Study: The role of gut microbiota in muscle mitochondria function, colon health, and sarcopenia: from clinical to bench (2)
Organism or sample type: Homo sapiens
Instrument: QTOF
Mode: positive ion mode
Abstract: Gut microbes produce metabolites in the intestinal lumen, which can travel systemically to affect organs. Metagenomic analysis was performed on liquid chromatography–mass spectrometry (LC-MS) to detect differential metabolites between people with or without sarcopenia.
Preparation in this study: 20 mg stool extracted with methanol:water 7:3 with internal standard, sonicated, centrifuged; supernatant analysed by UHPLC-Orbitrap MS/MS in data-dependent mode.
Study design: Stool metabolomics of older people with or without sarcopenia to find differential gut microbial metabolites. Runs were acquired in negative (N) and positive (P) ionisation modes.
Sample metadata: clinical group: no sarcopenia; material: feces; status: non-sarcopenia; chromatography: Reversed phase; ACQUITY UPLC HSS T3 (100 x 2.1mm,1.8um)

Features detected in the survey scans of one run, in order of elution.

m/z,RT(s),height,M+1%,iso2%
162.055,104,9.6e2,-,-
170.003,104,6.1e2,-,-
179.081,104,5.9e2,-,-
143.118,104,5.4e2,-,-
249.126,104,4.7e2,-,-
359.192,104,4.5e2,-,-
101.060,104,3.8e2,-,-
280.202,104,3.8e2,-,-
237.125,104,3.6e2,-,-
114.067,104,3.5e2,-,-
217.037,104,3.5e2,-,-
196.108,104,3.1e2,-,-
232.003,105,1.3e3,-,-
328.148,105,9.4e2,-,-
159.113,105,7.6e2,-,-
223.106,105,3.6e2,-,-
187.081,105,3.4e2,-,-
174.055,105,3.3e2,-,-
201.124,105,1.6e3,-,-
170.081,105,1.1e3,-,-
339.155,105,6.8e2,-,-
69.995,105,6.4e2,-,-
209.129,106,9.0e2,-,-
332.218,106,5.2e2,-,-
111.984,106,3.3e2,-,-
197.129,106,3.0e2,-,-
329.206,106,9.4e2,-,-
244.202,106,6.6e2,-,-
69.070,106,3.2e2,-,-
168.065,106,3.0e2,-,-
370.160,106,2.6e2,-,-
195.112,107,1.3e3,-,-
88.076,107,8.0e2,-,-
132.958,107,4.4e2,-,-
195.147,107,4.0e2,-,-
119.035,107,3.9e2,-,-
244.129,107,1.1e3,-,-
262.119,107,3.2e2,-,-
277.128,107,2.7e2,-,-
192.962,107,2.6e2,-,-
228.135,108,1.3e3,-,-
114.091,108,8.2e2,-,-
175.007,108,5.4e2,-,-
115.952,108,3.0e2,-,-
107.049,108,1.7e3,-,-
149.060,108,1.1e3,-,-
232.154,108,8.7e2,-,-
93.070,108,7.8e2,-,-
91.055,108,7.3e2,-,-
339.039,108,6.7e2,-,-
267.028,108,4.6e2,-,-
268.130,108,3.9e2,-,-
227.139,108,3.5e2,-,-
245.186,109,1.2e3,-,-
79.055,109,8.7e2,-,-
301.140,109,6.6e2,-,-
210.050,109,4.6e2,-,-
105.045,109,3.2e2,-,-
204.033,109,6.1e2,-,-
231.133,109,4.2e2,-,-
251.139,110,4.0e2,-,-
142.123,110,1.2e3,-,-
242.150,110,5.3e2,-,-
158.118,110,4.4e2,-,-
295.129,110,4.3e2,-,-
268.165,110,4.0e2,-,-
142.954,110,3.6e2,-,-
127.956,110,3.2e2,-,-
270.144,110,3.1e2,-,-
213.124,111,5.6e2,-,-
188.128,111,3.7e2,-,-
167.056,111,1.4e3,-,-
151.062,111,3.7e2,-,-
104.993,111,3.7e2,-,-
331.950,111,3.4e2,-,-
293.112,111,3.0e2,-,-
257.160,111,3.0e2,-,-
259.111,112,5.3e2,-,-
316.223,112,4.8e2,-,-
366.155,112,4.5e2,-,-
189.076,112,4.2e2,-,-
353.134,112,4.2e2,-,-
249.084,112,3.4e2,-,-
265.191,112,3.3e2,-,-
123.055,112,2.6e2,-,-
227.102,112,9.9e2,-,-
265.079,112,8.8e2,-,-
245.107,112,6.5e2,-,-
341.064,112,4.1e2,-,-
128.107,112,3.1e2,-,-
215.990,112,2.7e2,-,-
194.067,113,6.9e2,-,-
256.129,113,5.2e2,-,-
238.144,113,1.5e3,24,-
261.144,113,1.1e3,-,-
243.134,113,1.1e3,-,-
290.159,113,6.2e2,-,-
255.133,113,5.4e2,-,-
304.186,113,5.2e2,-,-
241.165,113,4.0e2,-,-
197.128,113,4.0e2,-,-
91.015,113,4.0e2,-,-
300.200,113,4.0e2,-,-
81.033,113,3.5e2,-,-
304.129,113,3.3e2,-,-
332.180,113,3.1e2,-,-
401.287,113,2.9e2,-,-
231.084,114,7.1e2,-,-
343.198,114,5.1e2,-,-
409.197,114,4.7e2,-,-
56.966,114,3.8e2,-,-
74.060,114,2.8e2,-,-
180.063,114,2.5e2,-,-
281.149,114,1.2e3,-,-
299.196,114,8.2e2,-,-
154.050,114,5.7e2,-,-
112.953,114,5.6e2,-,-
225.122,114,5.4e2,-,-
210.124,114,5.2e2,-,-
136.076,114,3.7e2,-,-
297.154,114,3.2e2,-,-
249.127,115,8.2e2,-,-
102.969,115,7.6e2,-,-
266.107,115,5.6e2,-,-
311.170,115,3.1e2,-,-
315.167,115,2.8e2,-,-
246.091,115,1.5e3,-,-
238.118,115,9.3e2,-,-
279.135,115,6.7e2,-,-
308.171,115,3.7e2,-,-
111.044,115,3.6e2,-,-
345.212,115,3.4e2,-,-
272.161,115,3.4e2,-,-
187.086,115,2.4e2,-,-
258.218,116,1.4e3,-,-
212.103,116,4.9e2,-,-
343.160,116,4.7e2,-,-
247.111,116,4.5e2,-,-
277.127,116,5.8e2,-,-
290.170,116,5.2e2,-,-
82.065,117,1.4e3,-,-
237.124,117,8.7e2,-,-
200.036,117,6.6e2,-,-
211.119,117,6.3e2,-,-
329.135,117,5.3e2,-,-
138.023,117,4.0e2,-,-
104.993,117,3.5e2,-,-
297.112,117,8.6e2,-,-
182.066,117,7.1e2,-,-
214.016,117,7.0e2,-,-
213.008,117,5.6e2,-,-
201.019,117,5.4e2,-,-
158.140,117,5.3e2,-,-
269.160,117,4.3e2,-,-
195.113,117,4.1e2,-,-
780.295,117,3.6e2,-,-
475.219,117,3.6e2,-,-
187.976,117,3.1e2,-,-
273.029,118,1.4e3,-,-
69.516,118,9.6e2,-,-
280.047,118,4.4e2,-,-
368.217,118,4.3e2,-,-
55.055,118,3.1e2,-,-
217.155,118,1.7e3,-,-
239.137,118,1.4e3,-,-
240.134,118,1.0e3,-,-
112.991,118,5.6e2,-,-
390.653,118,4.8e2,-,-
274.175,118,4.2e2,-,-
205.097,118,2.9e2,-,-
184.108,119,1.4e3,-,-
209.129,119,5.5e2,-,-
136.062,119,2.9e2,-,-
232.154,119,7.5e2,-,-
317.182,119,5.9e2,-,-
315.169,119,4.1e2,-,-
285.149,120,3.5e2,-,-
188.085,120,9.6e2,-,-
448.204,120,6.9e2,-,-
325.176,120,6.8e2,-,-
243.170,120,6.4e2,-,-
323.160,120,4.3e2,-,-
207.113,120,3.7e2,-,-
306.166,120,3.7e2,-,-
200.023,120,3.1e2,-,-
272.161,120,2.6e2,-,-
247.109,120,2.5e2,-,-
70.065,121,1.6e3,-,-
212.104,121,4.9e2,-,-
195.122,121,1.6e3,-,-
351.142,121,6.6e2,-,-
142.087,121,4.5e2,-,-
186.124,121,3.9e2,-,-
271.166,121,3.7e2,-,-
86.061,122,1.1e3,-,-
407.213,122,8.2e2,-,-
180.112,122,5.8e2,-,-
235.144,122,5.1e2,-,-
223.107,122,5.1e2,-,-
101.060,122,2.6e2,-,-
393.202,122,1.7e3,36,-
277.191,122,1.3e3,-,-
261.144,122,1.2e3,-,-
331.197,122,5.4e2,-,-
158.118,122,5.2e2,-,-
244.103,122,5.0e2,-,-
198.124,122,3.4e2,-,-
196.098,123,6.4e2,-,-
114.067,123,6.3e2,-,-
213.123,123,5.5e2,-,-
104.107,123,4.2e2,-,-
236.129,123,4.1e2,-,-
295.175,123,3.4e2,-,-
246.090,123,1.7e3,16,-
242.100,123,1.1e3,-,-
168.100,123,5.0e2,-,-
186.149,123,4.2e2,-,-
289.939,123,4.0e2,-,-
312.146,123,3.5e2,-,-
347.191,123,3.1e2,-,-
81.070,123,2.7e2,-,-
215.139,124,1.6e3,-,-
128.107,124,7.5e2,-,-
276.133,124,5.6e2,-,-
299.171,124,1.1e3,-,-
368.219,124,5.0e2,-,-
466.238,124,4.6e2,-,-
81.017,124,3.1e2,-,-
99.980,125,8.8e2,-,-
234.124,125,8.4e2,-,-
284.124,125,7.2e2,-,-
71.953,125,3.2e2,-,-
253.118,126,4.8e2,-,-
227.138,126,3.7e2,-,-
104.993,126,3.2e2,-,-
118.086,126,1.7e3,-,-
204.069,126,5.8e2,-,-
295.166,126,4.8e2,-,-
250.144,126,4.1e2,-,-
161.060,126,3.9e2,-,-
172.097,127,1.0e3,-,-
376.197,127,6.7e2,-,-
239.186,127,5.9e2,-,-
409.146,127,3.4e2,-,-
252.159,128,1.6e3,-,-
140.071,128,6.1e2,-,-
238.144,128,5.0e2,-,-
94.041,128,3.7e2,-,-
158.082,128,3.6e2,-,-
296.169,128,2.6e2,-,-
285.159,128,5.6e2,-,-
220.133,128,4.2e2,-,-
78.023,128,2.8e2,-,-
142.954,128,2.4e2,-,-
228.134,129,1.1e3,-,-
170.129,129,1.3e3,-,-
334.187,129,1.2e3,-,-
265.191,129,8.6e2,-,-
363.191,129,7.5e2,-,-
206.118,129,5.2e2,-,-
217.038,129,4.8e2,-,-
259.201,129,3.7e2,-,-
312.155,129,3.5e2,-,-
287.197,130,1.6e3,-,-
256.128,130,3.7e2,-,-
329.217,130,3.4e2,-,-
294.144,130,6.2e2,-,-
278.223,130,4.0e2,-,-
332.218,130,3.3e2,-,-
223.107,131,5.7e2,-,-
342.203,131,3.9e2,-,-
166.087,131,3.2e2,-,-
245.186,131,3.0e2,-,-
331.198,131,2.8e2,-,-
88.087,131,9.9e2,-,-
258.217,131,6.3e2,-,-
348.176,131,6.1e2,-,-
156.139,131,6.1e2,-,-
271.165,131,4.2e2,-,-
196.100,131,3.3e2,-,-
217.064,132,5.3e2,-,-
213.123,132,3.9e2,-,-
165.133,132,3.4e2,-,-
141.091,132,1.2e3,-,-
186.112,132,8.0e2,-,-
97.065,132,7.7e2,-,-
304.186,132,6.1e2,-,-
319.133,132,5.7e2,-,-
284.196,132,4.1e2,-,-
226.106,132,4.1e2,-,-
293.186,132,3.7e2,-,-
230.158,132,3.2e2,-,-
197.081,132,2.9e2,-,-
299.171,133,1.1e3,-,-
196.144,133,7.0e2,-,-
111.044,133,5.6e2,-,-
129.103,133,4.7e2,-,-
199.095,133,4.0e2,-,-
115.952,133,3.1e2,-,-
195.112,133,5.2e2,-,-
122.965,133,4.3e2,-,-
326.135,133,3.8e2,-,-
274.175,133,3.5e2,-,-
127.075,133,2.9e2,-,-
137.061,133,2.6e2,-,-
225.123,134,1.4e3,-,-
361.207,134,8.8e2,-,-
276.133,134,6.1e2,-,-
194.038,134,4.7e2,-,-
280.202,134,4.3e2,-,-
307.168,134,4.2e2,-,-
111.984,134,3.5e2,-,-
492.265,134,1.7e3,27,-
237.123,134,8.5e2,-,-
409.146,134,7.4e2,-,-
222.086,134,6.9e2,-,-
288.192,134,4.3e2,-,-
194.068,134,4.1e2,-,-
198.124,134,3.9e2,-,-
302.207,134,3.9e2,-,-
132.958,134,2.9e2,-,-
259.202,135,1.6e3,-,-
267.134,135,9.3e2,-,-
188.067,135,5.7e2,-,-
308.196,135,4.5e2,-,-
245.158,135,1.7e3,-,-
207.149,135,1.1e3,-,-
185.128,135,1.0e3,-,-
126.091,135,6.4e2,-,-
112.076,135,4.0e2,-,-
427.215,136,9.8e2,-,-
114.067,136,9.2e2,-,-
185.165,136,8.0e2,-,-
282.120,136,6.1e2,-,-
207.111,136,5.3e2,-,-
298.176,136,5.0e2,-,-
297.153,136,3.3e2,-,-
230.043,136,1.6e3,-,-
474.172,136,1.1e3,-,-
246.008,136,7.8e2,-,-
141.139,136,6.7e2,-,-
261.098,136,6.7e2,-,-
190.050,136,6.1e2,-,-
114.503,136,4.1e2,-,-
263.141,136,3.8e2,-,-
408.224,136,3.6e2,-,-
275.197,136,3.4e2,-,-
136.925,136,2.9e2,-,-
225.101,137,8.5e2,-,-
94.041,137,3.6e2,-,-
259.176,137,4.8e2,-,-
159.993,137,2.8e2,-,-
282.181,138,1.1e3,-,-
272.232,138,9.9e2,-,-
333.181,138,3.5e2,-,-
253.128,138,7.6e2,-,-
170.081,138,5.5e2,-,-
138.092,138,5.3e2,-,-
77.039,138,5.0e2,-,-
318.181,138,3.6e2,-,-
122.097,139,1.6e3,-,-
304.176,139,1.2e3,-,-
300.123,139,8.7e2,-,-
79.055,139,4.8e2,-,-
204.123,139,4.4e2,-,-
242.150,139,3.8e2,-,-
310.199,139,3.5e2,-,-
71.953,139,2.4e2,-,-
342.165,139,7.9e2,-,-
257.150,139,6.1e2,-,-
192.068,139,5.8e2,-,-
342.213,139,5.2e2,-,-
194.118,139,4.0e2,-,-
343.197,139,3.1e2,-,-
218.175,139,3.1e2,-,-
289.212,140,1.1e3,-,-
214.051,140,5.9e2,-,-
364.148,140,4.9e2,-,-
376.161,140,3.9e2,-,-
87.044,140,3.7e2,-,-
223.144,140,3.0e2,-,-
130.087,140,3.0e2,-,-
156.979,140,2.9e2,-,-
278.149,140,2.8e2,-,-
183.102,140,2.6e2,-,-
210.160,140,1.3e3,-,-
203.140,140,8.5e2,-,-
98.962,140,4.5e2,-,-
174.058,140,3.6e2,-,-
455.212,140,3.2e2,-,-
266.125,141,1.3e3,-,-
187.180,141,1.0e3,-,-
255.133,141,9.1e2,-,-
238.155,141,8.2e2,-,-
150.081,141,5.9e2,-,-
314.161,141,5.5e2,-,-
272.160,141,4.3e2,-,-
199.096,141,3.7e2,-,-
191.089,141,1.0e3,-,-
218.139,141,9.8e2,-,-
